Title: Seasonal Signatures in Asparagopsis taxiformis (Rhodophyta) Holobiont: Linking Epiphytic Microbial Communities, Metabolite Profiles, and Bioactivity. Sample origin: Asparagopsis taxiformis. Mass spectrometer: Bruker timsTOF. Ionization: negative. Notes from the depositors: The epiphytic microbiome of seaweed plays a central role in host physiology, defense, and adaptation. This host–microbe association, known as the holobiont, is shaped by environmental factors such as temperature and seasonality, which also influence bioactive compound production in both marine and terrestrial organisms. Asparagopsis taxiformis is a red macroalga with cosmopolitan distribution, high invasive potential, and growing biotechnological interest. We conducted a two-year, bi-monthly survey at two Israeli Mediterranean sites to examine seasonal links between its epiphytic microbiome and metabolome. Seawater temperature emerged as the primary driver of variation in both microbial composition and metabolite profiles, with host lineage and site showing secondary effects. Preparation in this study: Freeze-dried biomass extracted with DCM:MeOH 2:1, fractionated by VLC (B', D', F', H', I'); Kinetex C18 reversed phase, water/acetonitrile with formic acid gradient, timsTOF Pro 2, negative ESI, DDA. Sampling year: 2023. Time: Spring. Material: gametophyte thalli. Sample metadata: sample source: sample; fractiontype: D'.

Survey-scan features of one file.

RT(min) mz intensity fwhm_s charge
10.74 614.3590 3.0e3 53 1
10.77 509.3629 2.0e5 43 1
10.77 579.3588 3.2e4 73 1
10.77 653.4603 2.7e4 40 1
10.77 458.1934 9.1e3 9 -
10.77 597.3694 6.8e3 44 1
10.77 732.2961 5.7e3 7 -
10.77 417.3414 4.9e3 78 1
10.77 549.3844 4.2e3 73 1
10.77 182.9891 4.1e3 152 -
10.77 555.3106 3.4e3 57 -
10.77 827.5897 3.3e3 43 1
10.77 702.5453 3.1e3 44 -
10.80 718.3161 1.3e6 16 1
10.80 704.3006 1.2e6 18 1
10.80 312.2917 4.0e5 18 1
10.80 694.2718 2.6e5 16 1
10.80 473.3861 2.6e5 63 1
10.80 533.4074 1.6e5 57 1
10.80 701.5953 8.2e4 48 1
10.80 423.0283 6.3e4 18 1
10.80 533.3532 6.0e4 45 1
10.80 679.5499 4.7e4 40 1
10.80 587.3406 3.8e4 47 1
10.80 409.0126 2.4e4 34 1
10.80 551.3640 2.3e4 45 1
10.80 593.3752 2.2e4 46 1
10.80 598.2765 2.1e4 18 1
10.80 162.9830 1.8e4 7 -
10.80 658.2919 1.4e4 31 1
10.80 611.3308 1.0e4 48 1
10.80 787.6735 9.0e3 53 1
10.80 801.5741 8.8e3 33 1
10.80 665.5377 8.7e3 48 1
10.80 677.4505 8.6e3 45 -
10.80 569.3300 8.2e3 38 -
10.80 656.4606 6.2e3 40 -
10.80 534.3033 5.9e3 7 -
10.80 571.3283 4.8e3 37 1
10.80 723.4558 4.5e3 73 1
